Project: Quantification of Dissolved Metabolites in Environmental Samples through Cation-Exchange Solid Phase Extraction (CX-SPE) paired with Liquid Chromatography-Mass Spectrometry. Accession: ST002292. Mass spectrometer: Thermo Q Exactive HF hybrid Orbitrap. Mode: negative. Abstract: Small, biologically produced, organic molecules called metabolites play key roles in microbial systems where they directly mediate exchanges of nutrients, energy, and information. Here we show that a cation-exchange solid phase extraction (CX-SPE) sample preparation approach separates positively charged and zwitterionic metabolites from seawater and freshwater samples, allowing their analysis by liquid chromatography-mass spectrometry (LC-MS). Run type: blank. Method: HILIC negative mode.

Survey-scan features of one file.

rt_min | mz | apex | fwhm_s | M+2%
2.12 | 201.089 | 6.6e4 | 17 | -
2.12 | 187.073 | 6.3e4 | 17 | -
2.12 | 179.057 | 5.8e4 | 20 | -
2.12 | 396.080 | 5.7e4 | 6 | -
2.12 | 146.054 | 5.1e4 | 14 | -
2.12 | 112.050 | 5.0e4 | 11 | -
2.12 | 172.051 | 4.8e4 | 23 | -
2.12 | 178.062 | 4.4e4 | 25 | -
2.12 | 288.058 | 3.8e4 | 22 | -
2.14 | 218.050 | 5.9e4 | 10 | -
2.14 | 162.959 | 5.1e4 | 158 | -
2.15 | 173.082 | 3.1e5 | 11 | -
2.15 | 213.023 | 2.3e5 | 6 | -
2.15 | 149.024 | 1.7e5 | 8 | -
2.15 | 87.019 | 4.4e4 | 16 | -
2.15 | 265.157 | 4.2e4 | 34 | -
2.15 | 135.035 | 3.8e4 | 8 | -
2.17 | 136.016 | 1.4e5 | 6 | -
2.17 | 172.070 | 6.8e4 | 13 | -
2.17 | 117.020 | 6.3e4 | 22 | -
2.17 | 100.960 | 6.0e4 | 22 | -
2.17 | 144.975 | 5.6e4 | 41 | -
2.17 | 150.030 | 4.7e4 | 16 | -
2.19 | 151.092 | 8.9e4 | 8 | -
2.19 | 221.045 | 6.5e4 | 5 | -
2.19 | 255.100 | 5.7e4 | 26 | -
2.19 | 174.970 | 5.4e4 | 5 | -
2.19 | 126.904 | 4.7e4 | 31 | -
2.19 | 158.054 | 4.6e4 | 5 | -
2.19 | 115.014 | 4.4e4 | 7 | -
2.20 | 144.056 | 2.8e5 | 7 | -
2.20 | 175.062 | 2.4e5 | 16 | -
2.20 | 172.062 | 2.3e5 | 16 | -
2.20 | 116.024 | 2.3e5 | 8 | -
2.20 | 162.067 | 2.1e5 | 22 | -
2.20 | 156.056 | 1.5e5 | 7 | -
2.20 | 183.067 | 1.4e5 | 7 | -
2.20 | 188.093 | 1.1e5 | 10 | -
2.20 | 169.051 | 1.0e5 | 7 | -
2.20 | 133.059 | 1.0e5 | 12 | -
2.20 | 120.019 | 7.8e4 | 17 | -
2.20 | 164.046 | 7.6e4 | 17 | -
2.20 | 182.047 | 6.1e4 | 8 | -
2.20 | 158.035 | 6.0e4 | 17 | -
2.20 | 251.105 | 6.0e4 | 8 | -
2.20 | 218.105 | 5.7e4 | 8 | -
2.20 | 108.044 | 5.4e4 | 9 | -
2.20 | 226.073 | 5.0e4 | 9 | -
2.20 | 252.101 | 4.8e4 | 34 | -
2.20 | 170.046 | 4.5e4 | 4 | -
2.20 | 205.073 | 4.5e4 | 17 | -
2.20 | 189.089 | 4.4e4 | 14 | -
2.20 | 115.050 | 4.4e4 | 17 | -
2.20 | 93.018 | 3.9e4 | 12 | -
2.20 | 180.078 | 3.6e4 | 20 | -
2.22 | 177.078 | 3.0e5 | 7 | -
2.22 | 135.067 | 2.3e5 | 4 | -
2.22 | 185.082 | 2.2e5 | 13 | -
2.22 | 146.046 | 1.0e5 | 5 | -
2.22 | 84.044 | 9.8e4 | 29 | -
2.22 | 95.060 | 9.2e4 | 16 | -
2.22 | 188.057 | 8.4e4 | 17 | -
2.22 | 243.100 | 7.3e4 | 21 | -
2.22 | 149.083 | 7.0e4 | 21 | -
2.22 | 241.085 | 6.5e4 | 8 | -
2.22 | 193.073 | 5.0e4 | 16 | -
2.22 | 114.055 | 4.7e4 | 32 | -
2.22 | 207.088 | 4.5e4 | 6 | -
2.22 | 126.030 | 4.3e4 | 19 | -
2.22 | 125.071 | 4.3e4 | 20 | -
2.22 | 176.094 | 4.2e4 | 15 | -
2.22 | 137.054 | 3.8e4 | 13 | -
2.22 | 141.091 | 3.6e4 | 12 | -
2.22 | 269.104 | 3.6e4 | 8 | -
2.23 | 74.990 | 1.3e5 | 7 | -
2.23 | 166.081 | 1.2e5 | 5 | -
2.23 | 192.042 | 5.8e4 | 6 | -
2.23 | 205.050 | 5.6e4 | 15 | -
2.23 | 88.039 | 4.8e4 | 26 | -
2.25 | 131.070 | 2.4e5 | 4 | -
2.25 | 119.049 | 2.2e5 | 4 | -
2.25 | 137.035 | 2.1e5 | 7 | -
2.25 | 94.029 | 1.9e5 | 7 | -
2.25 | 127.039 | 1.6e5 | 5 | -
2.25 | 113.023 | 1.6e5 | 5 | -
2.25 | 139.092 | 1.5e5 | 4 | -
2.25 | 155.071 | 1.3e5 | 4 | -
2.25 | 235.025 | 1.1e5 | 5 | -
2.25 | 97.065 | 1.0e5 | 6 | -
2.25 | 256.029 | 1.0e5 | 7 | -
2.25 | 127.075 | 9.4e4 | 11 | -
2.25 | 83.049 | 6.6e4 | 5 | -
2.25 | 96.044 | 6.2e4 | 27 | -
2.25 | 217.017 | 6.0e4 | 4 | -
2.25 | 242.086 | 5.9e4 | 4 | -
2.25 | 162.030 | 5.0e4 | 15 | -
2.25 | 83.043 | 3.7e4 | 14 | -
2.26 | 187.097 | 2.9e5 | 5 | -
2.26 | 257.176 | 2.8e5 | 4 | -
2.26 | 145.086 | 2.0e5 | 5 | -
2.26 | 241.145 | 1.9e5 | 5 | -
2.26 | 119.024 | 1.6e5 | 12 | -
2.26 | 168.030 | 1.5e5 | 5 | -
2.26 | 170.082 | 1.5e5 | 5 | -
2.26 | 196.054 | 1.4e5 | 4 | -
2.26 | 211.097 | 1.2e5 | 5 | -
2.26 | 153.031 | 1.2e5 | 7 | -
2.26 | 123.044 | 1.1e5 | 6 | -
2.26 | 141.055 | 1.1e5 | 6 | -
2.26 | 151.006 | 1.1e5 | 5 | -
2.26 | 113.060 | 1.0e5 | 6 | -
2.26 | 233.103 | 9.0e4 | 4 | -
2.26 | 172.097 | 8.5e4 | 6 | -
2.26 | 125.060 | 8.4e4 | 6 | -
2.26 | 224.093 | 8.4e4 | 20 | -
2.26 | 126.055 | 8.2e4 | 5 | -
2.26 | 133.991 | 8.1e4 | 10 | -
2.26 | 99.044 | 7.2e4 | 7 | -
2.26 | 217.108 | 7.1e4 | 14 | -
2.26 | 158.082 | 6.7e4 | 4 | -
2.26 | 136.039 | 5.9e4 | 11 | -
2.26 | 147.056 | 5.4e4 | 24 | -
2.26 | 175.098 | 4.8e4 | 15 | -
2.26 | 310.130 | 3.8e4 | 20 | -
2.26 | 229.145 | 3.7e4 | 5 | -
2.28 | 312.171 | 3.0e5 | 6 | -
2.28 | 156.996 | 2.8e5 | 15 | -
2.28 | 189.077 | 2.3e5 | 13 | -
2.28 | 313.176 | 1.2e5 | 4 | -
2.28 | 203.093 | 1.2e5 | 10 | -
2.28 | 184.109 | 8.5e4 | 22 | -
2.28 | 121.577 | 8.3e4 | 4 | -
2.28 | 300.980 | 5.1e4 | 27 | -
2.28 | 103.039 | 3.9e4 | 32 | -
2.28 | 632.257 | 3.9e4 | 7 | -
2.29 | 98.024 | 2.3e5 | 140 | -
2.29 | 61.115 | 1.5e5 | 5 | -
2.29 | 227.129 | 1.3e5 | 8 | -
2.29 | 143.034 | 1.3e5 | 31 | -
2.29 | 228.034 | 9.7e4 | 22 | -
2.29 | 185.045 | 8.1e4 | 30 | -
2.29 | 99.008 | 4.2e4 | 6 | -
2.29 | 379.138 | 4.2e4 | 24 | -
2.31 | 96.959 | 2.1e5 | 68 | -
2.31 | 61.027 | 6.2e4 | 18 | -
2.31 | 178.054 | 5.5e4 | 58 | -
2.31 | 229.084 | 5.1e4 | 9 | -
2.31 | 243.088 | 4.8e4 | 13 | -
2.31 | 149.054 | 4.2e4 | 21 | -
2.31 | 76.003 | 4.2e4 | 8 | -
2.33 | 166.014 | 4.3e4 | 47 | -
2.34 | 167.053 | 1.4e5 | 16 | -
2.34 | 140.071 | 9.9e4 | 40 | -
2.36 | 170.101 | 6.3e4 | 21 | -
2.36 | 503.208 | 4.6e4 | 13 | -
2.36 | 241.085 | 4.2e4 | 8 | -
2.36 | 176.046 | 3.8e4 | 8 | -
2.37 | 167.997 | 1.3e5 | 17 | -
2.37 | 101.035 | 4.8e4 | 36 | -
2.39 | 119.034 | 6.7e4 | 51 | -
2.39 | 166.957 | 5.8e4 | 51 | -
2.39 | 159.030 | 4.7e4 | 25 | -
2.39 | 257.939 | 4.5e4 | 12 | -
2.40 | 167.053 | 1.2e5 | 4 | -
2.40 | 215.105 | 5.7e4 | 7 | -
2.40 | 146.054 | 4.5e4 | 7 | -
2.42 | 160.051 | 1.1e5 | 5 | -
2.45 | 114.935 | 2.4e5 | 13 | -
2.45 | 96.969 | 5.0e4 | 16 | -
2.45 | 88.987 | 4.5e4 | 20 | -
2.47 | 167.053 | 1.3e5 | 8 | -
2.48 | 61.115 | 1.3e5 | 15 | -
2.48 | 119.946 | 3.6e4 | 4 | -
2.53 | 194.906 | 1.2e5 | 28 | -
2.53 | 131.070 | 9.7e4 | 17 | -
2.54 | 61.027 | 7.7e4 | 14 | -
2.56 | 76.987 | 1.5e5 | 6 | -
2.56 | 76.003 | 1.0e5 | 6 | -
2.56 | 260.130 | 3.8e4 | 15 | -
2.59 | 61.996 | 2.8e5 | 6 | -
2.59 | 170.060 | 1.2e5 | 30 | -
2.59 | 207.050 | 4.6e4 | 37 | -
2.59 | 185.154 | 4.2e4 | 55 | -
2.61 | 61.017 | 1.5e5 | 7 | -
2.61 | 139.062 | 4.0e4 | 7 | -
2.61 | 83.043 | 3.6e4 | 9 | -
2.64 | 286.912 | 7.1e4 | 15 | -
2.65 | 111.008 | 4.1e4 | 30 | -
2.67 | 167.053 | 1.2e5 | 8 | -
2.67 | 247.061 | 3.7e4 | 10 | -
2.69 | 272.019 | 1.4e5 | 177 | -
2.70 | 66.009 | 2.9e5 | 13 | -
2.70 | 95.024 | 2.8e5 | 38 | -
2.70 | 90.009 | 2.7e5 | 7 | -
2.70 | 96.056 | 2.6e5 | 11 | -
2.70 | 97.040 | 2.1e5 | 14 | -
2.70 | 123.067 | 2.1e5 | 6 | -
2.70 | 134.071 | 1.9e5 | 6 | -
2.70 | 108.019 | 1.7e5 | 13 | -
2.70 | 98.024 | 1.6e5 | 55 | -
2.70 | 79.029 | 7.4e4 | 13 | -
2.70 | 125.071 | 4.4e4 | 34 | -
2.72 | 108.056 | 2.8e5 | 6 | -
2.72 | 162.078 | 2.6e5 | 6 | -
2.72 | 93.008 | 2.6e5 | 6 | -
2.72 | 198.078 | 2.5e5 | 10 | -
2.72 | 121.040 | 2.0e5 | 5 | -
2.72 | 161.083 | 2.0e5 | 7 | -
2.72 | 200.094 | 1.5e5 | 6 | -
2.72 | 119.060 | 1.5e5 | 7 | -
2.72 | 174.078 | 1.4e5 | 13 | -
2.72 | 216.089 | 1.4e5 | 7 | -
2.72 | 107.037 | 1.3e5 | 5 | -
2.72 | 191.093 | 1.3e5 | 6 | -
2.72 | 104.024 | 1.2e5 | 19 | -
2.72 | 165.077 | 1.1e5 | 23 | -
2.72 | 84.019 | 1.1e5 | 13 | -
2.72 | 142.040 | 9.4e4 | 8 | -
2.72 | 188.057 | 8.3e4 | 8 | -
2.72 | 140.046 | 8.1e4 | 12 | -
2.72 | 61.027 | 8.0e4 | 12 | -
2.72 | 204.089 | 7.9e4 | 15 | -
2.72 | 176.082 | 7.5e4 | 24 | -
2.72 | 147.030 | 7.0e4 | 17 | -
2.72 | 131.043 | 7.0e4 | 8 | -
2.72 | 176.057 | 6.7e4 | 20 | -
2.72 | 211.074 | 5.9e4 | 5 | -
2.72 | 159.030 | 5.9e4 | 6 | -
2.72 | 255.100 | 5.6e4 | 43 | -
2.72 | 146.046 | 5.5e4 | 16 | -
2.72 | 147.056 | 5.5e4 | 12 | -
2.72 | 146.054 | 4.9e4 | 13 | -
2.72 | 97.003 | 4.5e4 | 7 | -
2.72 | 172.051 | 4.4e4 | 9 | -
2.72 | 241.085 | 4.4e4 | 15 | -
2.72 | 129.045 | 4.2e4 | 7 | -
2.72 | 164.065 | 4.2e4 | 7 | -
2.72 | 119.043 | 3.5e4 | 17 | -
2.73 | 227.193 | 6.0e4 | 13 | -
2.75 | 215.082 | 4.2e4 | 11 | -
2.75 | 252.100 | 3.8e4 | 12 | -
2.76 | 61.115 | 1.2e5 | 9 | -
2.76 | 172.070 | 3.6e4 | 20 | -
2.78 | 167.053 | 1.2e5 | 32 | -
2.78 | 61.004 | 6.1e4 | 10 | -
2.79 | 312.012 | 6.7e4 | 41 | -
2.79 | 215.010 | 5.3e4 | 93 | -
2.79 | 250.145 | 4.1e4 | 28 | -
2.79 | 225.077 | 4.0e4 | 10 | -
2.81 | 61.017 | 1.4e5 | 9 | -
2.81 | 140.962 | 4.1e4 | 9 | -
2.83 | 93.972 | 2.4e5 | 10 | -
2.83 | 121.954 | 2.3e5 | 9 | -
2.83 | 132.867 | 2.3e5 | 15 | -
2.83 | 95.951 | 2.2e5 | 10 | -
2.83 | 123.901 | 2.1e5 | 10 | -
2.83 | 109.051 | 6.9e4 | 22 | -
2.83 | 81.952 | 5.3e4 | 8 | -
2.83 | 208.043 | 3.9e4 | 18 | -
2.84 | 134.864 | 1.7e5 | 14 | -
2.84 | 153.981 | 1.7e5 | 16 | -
2.84 | 125.899 | 8.9e4 | 13 | -
2.84 | 201.023 | 6.1e4 | 18 | -
2.84 | 260.130 | 4.1e4 | 16 | -
2.84 | 138.038 | 3.9e4 | 13 | -
2.86 | 169.833 | 1.9e5 | 12 | -
2.86 | 167.836 | 1.6e5 | 9 | -
2.86 | 339.905 | 1.6e5 | 10 | -
2.86 | 171.831 | 1.2e5 | 8 | -
2.86 | 124.001 | 3.6e4 | 24 | -
2.87 | 140.965 | 8.9e4 | 8 | -
2.87 | 136.862 | 6.7e4 | 17 | -
2.87 | 346.872 | 5.9e4 | 7 | -
2.87 | 176.094 | 4.5e4 | 34 | -
2.87 | 197.083 | 4.1e4 | 24 | -
2.87 | 180.077 | 4.1e4 | 12 | -
2.92 | 168.030 | 4.6e4 | 24 | -
2.94 | 227.191 | 4.9e4 | 7 | -
2.95 | 261.114 | 3.8e4 | 16 | -
2.97 | 61.115 | 1.5e5 | 12 | -
2.97 | 127.039 | 7.5e4 | 43 | -
2.97 | 83.049 | 3.6e4 | 41 | -
2.98 | 126.904 | 4.6e4 | 25 | -
2.98 | 121.971 | 4.6e4 | 5 | -
3.00 | 137.035 | 3.1e5 | 51 | -
3.00 | 134.071 | 1.5e5 | 15 | -
3.00 | 94.004 | 5.1e4 | 13 | -
3.00 | 218.105 | 4.9e4 | 9 | -
3.00 | 241.085 | 4.3e4 | 11 | -
3.00 | 229.018 | 3.9e4 | 18 | -
3.00 | 78.973 | 3.8e4 | 53 | -
3.01 | 122.024 | 5.6e4 | 21 | -
3.01 | 197.083 | 5.2e4 | 10 | -
3.01 | 257.116 | 3.6e4 | 9 | -
3.03 | 114.068 | 5.2e4 | 43 | -
3.05 | 164.986 | 7.0e4 | 8 | -
3.05 | 88.003 | 6.1e4 | 13 | -
3.06 | 213.022 | 6.7e4 | 18 | -
3.06 | 191.057 | 5.1e4 | 20 | -
3.06 | 229.145 | 4.6e4 | 38 | -
3.08 | 93.045 | 1.9e5 | 49 | -
3.08 | 196.910 | 4.1e4 | 8 | -
3.08 | 111.044 | 4.0e4 | 32 | -
3.08 | 179.997 | 3.7e4 | 7 | -
3.08 | 170.101 | 3.6e4 | 19 | -
3.09 | 108.056 | 2.6e5 | 11 | -
3.09 | 66.009 | 2.6e5 | 7 | -
3.09 | 139.050 | 6.7e4 | 48 | -
3.09 | 126.952 | 5.8e4 | 8 | -
3.09 | 227.187 | 5.1e4 | 25 | -
3.09 | 148.070 | 4.9e4 | 38 | -
3.09 | 175.098 | 3.9e4 | 7 | -
3.11 | 61.115 | 1.2e5 | 8 | -
3.11 | 115.050 | 4.7e4 | 13 | -
3.11 | 137.071 | 4.7e4 | 22 | -
3.11 | 205.050 | 4.1e4 | 26 | -
3.11 | 313.931 | 3.7e4 | 13 | -
3.12 | 61.027 | 6.9e4 | 10 | -
3.12 | 198.954 | 4.3e4 | 25 | -
3.12 | 211.912 | 3.7e4 | 7 | -
3.12 | 125.899 | 3.6e4 | 27 | -
3.14 | 61.002 | 9.8e4 | 9 | -
3.15 | 208.043 | 4.0e4 | 13 | -
3.17 | 94.962 | 3.8e4 | 24 | -
3.19 | 128.053 | 8.6e4 | 9 | -
3.19 | 144.975 | 5.5e4 | 59 | -
3.19 | 130.057 | 5.0e4 | 8 | -
3.20 | 117.019 | 4.4e4 | 8 | -
3.22 | 61.017 | 1.5e5 | 5 | -
3.22 | 61.027 | 7.2e4 | 6 | -
3.22 | 160.991 | 4.7e4 | 14 | -
3.23 | 176.094 | 5.3e4 | 6 | -
3.23 | 121.059 | 4.5e4 | 8 | -
3.23 | 226.074 | 4.3e4 | 9 | -
3.25 | 107.037 | 8.8e4 | 26 | -
3.25 | 76.003 | 4.9e4 | 6 | -
3.25 | 119.048 | 4.5e4 | 14 | -
3.25 | 124.001 | 4.0e4 | 11 | -
3.25 | 141.066 | 3.8e4 | 6 | -
3.26 | 228.033 | 2.1e5 | 20 | -
3.26 | 94.996 | 3.7e4 | 30 | -
3.28 | 66.009 | 3.1e5 | 14 | -
3.28 | 107.024 | 2.9e5 | 8 | -
3.28 | 177.078 | 2.7e5 | 8 | -
3.28 | 172.062 | 2.5e5 | 7 | -
3.28 | 162.078 | 2.4e5 | 8 | -
3.28 | 144.056 | 2.4e5 | 8 | -
3.28 | 173.083 | 2.3e5 | 7 | -
3.28 | 162.067 | 2.3e5 | 8 | -
3.28 | 93.008 | 2.3e5 | 7 | -
3.28 | 187.062 | 2.1e5 | 5 | -
3.28 | 135.067 | 2.0e5 | 8 | -
3.28 | 198.078 | 2.0e5 | 8 | -
3.28 | 108.019 | 2.0e5 | 7 | -
3.28 | 69.008 | 1.7e5 | 15 | -
3.28 | 174.078 | 1.6e5 | 8 | -
3.28 | 183.067 | 1.3e5 | 8 | -
3.28 | 210.078 | 9.8e4 | 8 | -
3.28 | 142.040 | 9.4e4 | 24 | -
3.28 | 109.051 | 8.6e4 | 13 | -
3.28 | 164.082 | 8.1e4 | 8 | -
3.28 | 218.105 | 7.8e4 | 6 | -
3.28 | 117.019 | 7.1e4 | 12 | -
3.28 | 149.083 | 6.9e4 | 9 | -
3.28 | 211.074 | 6.7e4 | 15 | -
3.28 | 147.030 | 6.6e4 | 14 | -
3.28 | 178.062 | 6.6e4 | 8 | -
3.28 | 94.004 | 6.1e4 | 6 | -
3.28 | 193.073 | 6.0e4 | 14 | -
3.28 | 159.030 | 5.9e4 | 7 | -
3.28 | 223.074 | 5.8e4 | 8 | -
3.28 | 170.046 | 4.9e4 | 8 | -
3.28 | 197.083 | 4.9e4 | 8 | -
3.28 | 189.089 | 4.8e4 | 22 | -
3.28 | 192.089 | 4.6e4 | 5 | -
3.28 | 257.116 | 4.4e4 | 6 | -
3.28 | 112.051 | 3.7e4 | 5 | -
3.28 | 214.109 | 3.7e4 | 4 | -
3.28 | 214.018 | 3.7e4 | 22 | -
3.28 | 231.100 | 3.6e4 | 5 | -
3.28 | 266.116 | 3.6e4 | 7 | -
3.28 | 158.054 | 3.5e4 | 9 | -
3.30 | 146.072 | 2.1e5 | 8 | -
3.30 | 89.013 | 1.4e5 | 8 | -
3.30 | 133.040 | 1.1e5 | 9 | -
3.30 | 199.073 | 7.5e4 | 6 | -
3.30 | 187.073 | 7.2e4 | 7 | -
3.30 | 155.035 | 6.8e4 | 6 | -
3.30 | 150.030 | 4.9e4 | 22 | -
3.30 | 257.240 | 4.2e4 | 48 | -
3.34 | 177.981 | 5.4e4 | 13 | -
3.34 | 168.030 | 4.7e4 | 61 | -
3.34 | 116.042 | 4.0e4 | 8 | -
3.36 | 200.002 | 1.2e5 | 13 | -
3.36 | 221.154 | 6.2e4 | 29 | -
3.37 | 104.024 | 1.3e5 | 16 | -
3.37 | 138.986 | 4.5e4 | 9 | -
3.37 | 170.101 | 3.8e4 | 9 | -
3.39 | 228.205 | 4.5e4 | 27 | -
3.41 | 212.134 | 5.7e4 | 15 | -
